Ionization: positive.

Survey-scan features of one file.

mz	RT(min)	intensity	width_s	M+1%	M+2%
110.020	14.21	2.0e1	24	-	-
102.129	14.21	1.2e1	3	-	-
243.891	14.22	4.6e1	8	-	-
167.990	14.22	7.1e0	11	-	-
284.920	14.24	2.5e1	5	-	-
580.589	14.24	9.1e0	6	-	-
510.505	14.24	8.1e0	4	-	-
378.358	14.24	7.0e0	3	-	-
270.101	14.25	4.5e1	19	-	-
101.072	14.25	2.2e1	9	-	-
113.967	14.25	1.3e1	4	-	-
560.539	14.25	4.1e0	5	-	-
182.964	14.26	4.1e1	7	-	-
313.906	14.26	7.6e0	6	-	-
551.527	14.26	4.1e0	6	-	-
112.521	14.27	3.8e1	19	-	-
564.558	14.27	8.1e0	2	-	-
258.923	14.27	7.5e0	3	-	-
571.472	14.27	9.1e0	6	-	-
608.619	14.27	9.1e0	6	-	-
182.191	14.27	6.1e0	4	-	-
537.205	14.28	1.0e1	8	-	-
576.561	14.28	6.1e0	5	-	-
272.088	14.28	5.1e0	5	-	-
186.986	14.29	2.8e1	9	-	-
270.606	14.29	1.2e1	7	-	-
101.016	14.29	8.1e0	4	-	-
703.576	14.29	5.1e0	3	-	-
590.549	14.30	9.1e0	7	-	-
113.018	14.31	3.8e1	21	-	-
245.887	14.31	1.7e1	9	-	-
422.382	14.31	1.3e1	6	-	-
541.188	14.32	3.6e1	2	-	-
540.206	14.32	1.7e1	5	-	-
154.966	14.32	1.0e1	4	-	-
619.418	14.32	5.1e0	5	-	-
182.970	14.32	4.2e1	3	-	-
149.026	14.32	9.4e0	6	-	-
532.479	14.32	6.1e0	3	-	-
466.265	14.33	4.5e1	8	33	-
142.998	14.33	2.3e1	5	-	-
101.009	14.34	9.1e0	4	-	-
271.612	14.34	5.1e0	5	-	-
182.193	14.35	1.3e1	4	-	-
114.016	14.35	1.1e1	4	-	-
141.989	14.36	3.2e1	6	-	-
927.217	14.36	6.1e0	5	-	-
100.959	14.37	6.1e0	5	-	-
615.543	14.37	5.7e0	3	-	-
495.491	14.37	5.1e0	4	-	-
140.996	14.38	3.7e1	3	-	-
145.958	14.38	2.9e1	13	-	-
628.598	14.38	6.1e0	4	-	-
482.410	14.39	1.5e1	4	-	-
241.891	14.39	1.5e1	4	-	-
504.459	14.39	6.1e0	3	-	-
632.615	14.39	6.1e0	3	-	-
223.993	14.40	2.5e1	8	-	-
314.278	14.41	1.5e1	4	-	-
313.908	14.41	1.1e1	5	-	-
541.203	14.42	3.5e1	7	-	-
241.885	14.42	1.6e1	4	-	-
604.590	14.42	1.0e1	7	-	-
247.879	14.42	8.1e0	4	-	-
466.271	14.43	4.6e1	4	-	-
138.979	14.43	1.4e1	3	-	-
746.567	14.43	1.0e1	7	-	-
101.011	14.43	7.9e0	8	-	-
505.474	14.43	7.1e0	3	-	-
605.583	14.43	6.3e0	6	-	-
506.473	14.43	9.1e0	4	-	-
522.496	14.43	7.1e0	5	-	-
650.660	14.43	6.1e0	4	-	-
422.389	14.44	1.4e1	7	-	-
377.331	14.44	5.1e0	5	-	-
286.913	14.46	9.1e0	3	-	-
399.308	14.46	7.9e0	6	-	-
110.024	14.47	1.4e1	5	-	-
102.016	14.47	5.1e0	4	-	-
509.487	14.48	8.1e0	4	-	-
141.988	14.49	3.9e1	5	-	-
101.074	14.49	2.9e1	34	-	-
186.982	14.49	2.8e1	12	-	-
314.287	14.49	1.7e1	4	-	-
186.000	14.49	9.1e0	7	-	-
284.917	14.49	3.0e1	4	-	-
154.967	14.50	9.1e0	6	-	-
552.550	14.51	1.3e1	4	-	-
641.106	14.51	1.0e1	3	-	-
584.440	14.51	6.6e0	7	-	-
466.261	14.52	3.1e1	3	-	-
571.451	14.52	5.1e0	4	-	-
616.589	14.53	7.1e0	5	-	-
291.616	14.53	5.1e0	3	-	-
507.277	14.54	2.2e1	7	-	-
483.276	14.54	1.6e1	8	-	-
485.283	14.54	1.5e1	5	-	-
102.092	14.54	1.0e1	12	-	-
142.991	14.54	1.9e1	9	-	-
138.977	14.55	1.2e1	3	-	-
101.510	14.55	1.1e1	8	-	-
111.861	14.55	4.1e0	7	-	-
112.522	14.56	3.0e1	6	-	-
314.282	14.56	1.7e1	4	-	-
507.266	14.56	1.6e1	3	-	-
658.504	14.56	8.7e0	3	-	-
125.978	14.56	7.3e0	9	-	-
512.509	14.57	1.0e1	3	-	-
256.267	14.58	4.1e1	3	-	-
141.957	14.58	2.0e1	6	-	-
602.566	14.58	9.3e0	4	-	-
646.640	14.58	7.1e0	4	-	-
537.189	14.58	7.1e0	4	-	-
485.274	14.59	1.6e1	5	-	-
570.471	14.59	1.5e1	5	-	-
110.020	14.60	1.8e1	10	-	-
102.130	14.60	1.6e1	14	-	-
598.504	14.60	8.1e0	6	-	-
467.446	14.60	8.1e0	4	-	-
498.496	14.60	7.1e0	4	-	-
535.503	14.60	5.1e0	5	-	-
178.992	14.60	7.1e0	3	-	-
161.980	14.60	7.1e0	7	-	-
541.195	14.61	3.0e1	6	-	-
482.468	14.62	1.8e1	3	-	-
142.999	14.62	1.8e1	4	-	-
144.976	14.62	1.7e1	4	-	-
158.962	14.62	6.9e0	8	-	-
590.565	14.63	1.2e1	8	-	-
550.540	14.63	1.1e1	8	-	-
624.647	14.64	1.0e1	5	-	-
270.100	14.65	2.9e1	6	-	-
290.614	14.65	1.1e1	6	-	-
580.583	14.65	1.6e1	5	47	-
610.625	14.65	1.2e1	5	-	-
576.545	14.65	1.2e1	5	-	-
142.992	14.66	2.0e1	6	-	-
520.487	14.66	1.5e1	6	-	-
780.257	14.66	1.2e1	3	-	-
273.181	14.66	7.1e0	4	-	-
654.322	14.67	2.7e1	5	-	-
442.466	14.67	5.1e0	5	-	-
284.917	14.68	3.5e1	6	-	-
466.265	14.68	3.4e1	12	-	-
506.462	14.68	1.5e1	3	-	-
650.642	14.68	9.1e0	4	-	-
149.028	14.68	8.1e0	13	-	-
101.013	14.69	1.6e1	7	-	-
553.543	14.69	9.5e0	4	-	-
554.577	14.69	9.1e0	6	-	-
556.464	14.69	7.1e0	3	-	-
144.990	14.70	1.4e1	5	-	-
156.991	14.70	1.2e1	4	-	-
247.886	14.70	6.1e0	6	-	-
507.279	14.71	1.8e1	8	-	-
102.129	14.71	1.3e1	7	-	-
464.418	14.71	5.9e0	4	-	-
532.499	14.72	1.8e1	4	-	-
101.507	14.72	1.4e1	4	-	-
182.185	14.72	6.1e0	6	-	-
539.193	14.73	3.8e1	4	-	-
286.915	14.73	1.2e1	8	-	-
101.967	14.73	7.1e0	6	-	-
551.549	14.73	6.1e0	4	-	-
103.964	14.73	5.1e0	3	-	-
508.266	14.73	5.1e0	8	-	-
467.449	14.74	1.1e1	6	-	-
616.580	14.74	1.0e1	5	-	-
688.656	14.74	6.1e0	4	-	-
172.994	14.74	4.1e0	4	-	-
311.265	14.75	3.2e1	3	-	-
580.569	14.75	1.5e1	7	-	-
634.609	14.75	1.3e1	5	-	-
285.909	14.75	8.1e0	4	-	-
114.021	14.75	7.5e0	5	-	-
186.988	14.76	2.9e1	7	-	-
110.021	14.76	1.7e1	4	-	-
646.606	14.76	1.4e1	3	-	-
524.516	14.77	1.7e1	4	-	-
256.919	14.77	1.6e1	10	-	-
609.622	14.77	7.4e0	2	-	-
154.967	14.77	6.1e0	4	-	-
448.261	14.78	2.7e1	8	-	-
508.485	14.79	2.0e1	3	-	-
454.429	14.79	1.2e1	6	-	-
456.461	14.79	1.1e1	7	-	-
543.216	14.79	9.1e0	6	-	-
547.532	14.79	8.1e0	6	-	-
716.197	14.79	6.1e0	4	-	-
311.258	14.80	3.8e1	5	-	-
494.485	14.80	1.6e1	5	-	-
538.540	14.80	1.6e1	4	-	-
453.785	14.80	8.1e0	6	-	-
245.881	14.81	3.1e1	4	-	-
101.510	14.81	1.3e1	5	-	-
673.639	14.81	9.1e0	4	-	-
566.562	14.81	2.1e1	5	48	-
492.457	14.81	1.7e1	6	-	-
678.681	14.81	1.1e1	4	-	-
140.472	14.81	6.1e0	7	-	-
